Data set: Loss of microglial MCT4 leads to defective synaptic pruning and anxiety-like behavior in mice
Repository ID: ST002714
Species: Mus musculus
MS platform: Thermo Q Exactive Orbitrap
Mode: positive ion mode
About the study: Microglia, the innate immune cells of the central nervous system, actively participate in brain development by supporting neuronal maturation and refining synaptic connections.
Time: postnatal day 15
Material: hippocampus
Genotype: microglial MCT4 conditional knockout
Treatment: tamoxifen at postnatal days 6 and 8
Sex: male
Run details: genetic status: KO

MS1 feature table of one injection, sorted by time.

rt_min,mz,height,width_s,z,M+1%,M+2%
1.54,109.101,8.6e4,62,-,-,-
1.54,188.458,5.2e4,5,-,-,-
1.54,70.065,3.0e4,7,-,-,-
1.54,117.935,3.3e4,4,-,-,-
1.55,391.284,3.9e4,25,-,-,-
1.55,299.913,3.7e4,11,-,-,-
1.55,319.114,3.5e4,2,-,-,-
1.56,200.972,3.2e5,50,-,-,-
1.56,114.972,2.3e5,53,-,-,-
1.56,72.937,2.0e5,64,-,-,-
1.56,314.850,9.2e4,27,-,-,-
1.56,204.967,7.9e4,12,-,-,-
1.56,417.847,5.2e4,25,-,-,-
1.56,141.953,4.7e4,17,-,-,-
1.56,130.978,4.7e4,43,-,-,-
1.56,326.874,4.2e4,18,-,-,-
1.56,327.881,4.1e4,5,-,-,-
1.56,187.127,4.1e4,49,-,-,-
1.56,151.938,3.4e4,8,-,-,-
1.56,282.905,3.0e4,4,-,-,-
1.56,241.998,3.0e4,3,-,-,-
1.56,325.043,2.7e4,4,-,-,-
1.56,193.122,2.5e4,3,-,-,-
1.56,287.889,5.2e5,30,1,6,-
1.56,197.001,3.5e5,37,-,-,-
1.56,170.985,3.5e5,33,-,-,-
1.56,139.982,3.2e5,41,-,-,-
1.56,111.985,2.7e5,64,-,-,-
1.56,304.893,2.2e5,29,-,-,-
1.56,236.939,1.7e5,35,-,-,-
1.56,100.076,1.4e5,15,-,-,-
1.56,154.984,1.2e5,10,-,-,-
1.56,182.992,1.1e5,12,-,-,-
1.56,181.123,7.1e4,21,-,-,-
1.56,181.083,6.8e4,15,-,-,-
1.56,227.201,6.6e4,60,-,-,-
1.56,161.970,6.6e4,27,-,-,-
1.56,208.191,5.4e4,46,-,-,-
1.56,329.918,5.2e4,17,-,-,-
1.56,102.038,4.8e4,2,-,-,-
1.56,182.996,4.6e4,29,-,-,-
1.56,195.099,4.5e4,21,-,-,-
1.56,269.921,4.3e4,8,-,-,-
1.56,91.505,4.3e4,5,-,-,-
1.56,187.964,4.2e4,11,-,-,-
1.56,234.928,4.1e4,3,-,-,-
1.56,209.970,4.0e4,4,-,-,-
1.56,253.910,4.0e4,3,-,-,-
1.56,235.960,3.8e4,7,-,-,-
1.56,180.045,3.8e4,5,-,-,-
1.56,153.011,3.7e4,8,-,-,-
1.56,315.942,3.5e4,6,-,-,-
1.56,372.882,3.5e4,2,-,-,-
1.56,125.082,3.4e4,16,-,-,-
1.56,174.977,3.1e4,6,-,-,-
1.56,138.991,3.1e4,3,-,-,-
1.56,144.043,3.0e4,4,-,-,-
1.56,208.944,2.9e4,4,-,-,-
1.56,167.982,2.9e4,6,-,-,-
1.58,90.009,1.7e5,7,-,-,-
1.58,110.016,1.2e5,16,-,-,-
1.58,183.982,5.0e4,27,-,-,-
1.58,211.169,3.8e4,14,-,-,-
1.58,112.520,3.6e4,7,-,-,-
1.58,191.935,3.3e4,4,-,-,-
1.58,142.087,2.7e4,2,-,-,-
1.58,104.107,9.0e4,10,-,-,-
1.58,111.023,6.3e4,9,-,-,-
1.58,286.855,4.5e4,8,-,-,-
1.58,117.935,3.5e4,5,-,-,-
1.59,305.900,1.2e5,30,-,-,-
1.59,183.985,1.1e5,7,-,-,-
1.59,159.102,4.6e4,26,-,-,-
1.59,226.016,4.6e4,23,-,-,-
1.59,300.921,4.5e4,3,-,-,-
1.59,246.862,3.3e4,8,-,-,-
1.59,125.972,3.0e4,5,-,-,-
1.59,190.979,2.9e4,2,-,-,-
1.59,200.991,2.9e4,5,-,-,-
1.60,227.983,1.7e5,36,-,-,-
1.60,184.961,4.8e4,31,-,-,-
1.60,212.001,4.0e4,22,-,-,-
1.60,69.070,2.3e4,3,-,-,-
1.61,276.897,1.7e5,28,-,-,-
1.61,285.893,7.0e4,11,-,-,-
1.61,290.887,6.0e4,11,-,-,-
1.61,185.154,3.9e4,27,-,-,-
1.61,115.968,3.4e4,15,-,-,-
1.61,112.956,3.2e4,6,-,-,-
1.61,404.816,2.9e4,2,-,-,-
1.61,118.050,2.3e4,2,-,-,-
1.61,164.136,5.0e4,54,-,-,-
1.61,107.529,3.1e4,6,-,-,-
1.62,113.968,8.5e4,10,-,-,-
1.62,145.990,4.0e4,4,-,-,-
1.62,318.908,3.6e4,16,-,-,-
1.63,110.017,1.1e5,3,-,-,-
1.63,214.988,3.4e4,9,-,-,-
1.65,85.065,8.9e4,64,-,-,-
1.65,133.975,6.2e4,6,-,-,-
1.65,114.055,4.8e4,60,-,-,-
1.65,241.216,4.7e4,51,-,-,-
1.65,101.509,3.2e4,5,-,-,-
1.65,124.051,3.1e4,7,-,-,-
1.65,142.978,2.2e4,3,-,-,-
1.65,224.128,3.5e5,9,1,14,-
1.65,113.060,1.6e5,58,-,-,-
1.65,127.076,1.5e5,61,-,-,-
1.65,123.081,1.4e5,68,-,-,-
1.65,242.100,1.2e5,8,-,-,-
1.65,115.075,1.2e5,40,-,-,-
1.65,176.055,1.2e5,2,-,-,-
1.65,169.086,1.1e5,65,-,-,-
1.65,177.980,8.5e4,27,-,-,-
1.65,255.232,6.6e4,47,-,-,-
1.65,382.837,6.6e4,2,-,-,-
1.65,143.082,5.5e4,52,-,-,-
1.65,184.990,5.4e4,21,-,-,-
1.65,183.138,4.8e4,42,-,-,-
1.65,139.112,4.8e4,31,-,-,-
1.65,157.123,4.1e4,26,-,-,-
1.65,287.980,3.9e4,6,-,-,-
1.65,151.076,3.8e4,16,-,-,-
1.65,269.284,3.6e4,3,-,-,-
1.65,240.032,3.6e4,5,-,-,-
1.65,158.081,3.6e4,6,-,-,-
1.65,142.087,3.5e4,3,-,-,-
1.65,608.088,3.4e4,11,-,-,-
1.65,144.066,2.9e4,6,-,-,-
1.66,168.920,1.1e5,30,-,-,-
1.66,203.223,5.2e4,3,-,-,-
1.66,140.068,5.0e4,46,-,-,-
1.66,141.965,3.3e4,3,-,-,-
1.66,190.979,3.2e4,2,-,-,-
1.66,113.096,2.9e4,3,-,-,-
1.67,305.098,2.3e5,2,-,-,-
1.67,322.077,1.3e5,2,-,-,-
1.67,125.071,9.9e4,20,-,-,-
1.67,146.165,7.2e4,3,-,-,-
1.67,327.080,6.1e4,2,-,-,-
1.67,215.016,5.5e4,9,-,-,-
1.67,113.007,4.8e4,16,-,-,-
1.67,113.969,3.0e4,2,-,-,-
1.67,116.107,2.9e4,6,-,-,-
1.67,124.039,7.4e4,14,-,-,-
1.67,169.123,6.6e4,18,-,-,-
1.67,300.920,3.7e4,3,-,-,-
1.68,98.014,2.5e5,59,-,-,-
1.68,384.115,9.0e4,2,-,-,-
1.68,95.086,8.3e4,65,-,-,-
1.68,102.037,4.7e4,3,-,-,-
1.68,223.169,2.5e4,4,-,-,-
1.69,94.045,5.3e5,10,-,-,-
1.69,110.016,1.7e5,3,-,-,-
1.69,247.167,1.3e5,1,-,-,-
1.69,95.044,1.1e5,9,-,-,-
1.69,173.001,8.4e4,15,-,-,-
1.69,125.096,6.3e4,45,-,-,-
1.69,107.517,5.7e4,37,-,-,-
1.69,186.987,5.2e4,22,-,-,-
1.69,173.078,5.2e4,11,-,-,-
1.69,227.164,4.8e4,17,-,-,-
1.69,77.043,4.8e4,58,-,-,-
1.69,129.091,4.7e4,31,-,-,-
1.69,224.996,4.7e4,9,-,-,-
1.69,127.112,4.5e4,26,-,-,-
1.69,111.081,4.4e4,37,-,-,-
1.69,209.154,4.1e4,12,-,-,-
1.69,153.033,4.0e4,2,-,-,-
1.69,112.520,3.9e4,4,-,-,-
1.69,234.928,3.9e4,6,-,-,-
1.69,97.076,3.1e4,4,-,-,-
1.69,112.510,3.0e4,2,-,-,-
1.69,77.999,4.3e5,57,-,-,-
1.69,208.133,3.0e5,1,-,-,-
1.69,123.041,2.3e5,8,-,-,-
1.69,113.960,8.9e4,4,-,-,-
1.69,111.023,8.1e4,3,-,-,-
1.69,189.124,7.6e4,1,-,-,-
1.69,213.147,6.5e4,67,-,-,-
1.70,100.513,7.5e4,55,-,-,-
1.70,94.547,3.9e4,4,-,-,-
1.70,235.118,9.7e4,2,-,-,-
1.70,98.016,8.2e4,14,-,-,-
1.70,166.086,3.9e4,2,-,-,-
1.71,232.155,3.1e5,2,-,-,-
1.71,136.062,1.1e5,2,-,-,-
1.71,247.129,6.9e4,1,-,-,-
1.71,270.155,4.5e5,1,-,-,-
1.71,229.155,4.3e5,1,-,-,-
1.71,253.128,4.1e5,1,-,-,-
1.71,284.207,3.8e5,1,-,-,-
1.71,176.074,3.0e5,1,-,-,-
1.71,298.186,2.2e5,2,-,-,-
1.72,159.092,4.0e5,1,-,-,-
1.72,328.233,2.2e5,1,-,-,-
1.72,118.065,2.1e5,1,-,-,-
1.72,112.967,1.7e5,56,-,-,-
1.72,136.112,1.3e5,10,-,-,-
1.72,184.123,1.2e5,1,-,-,-
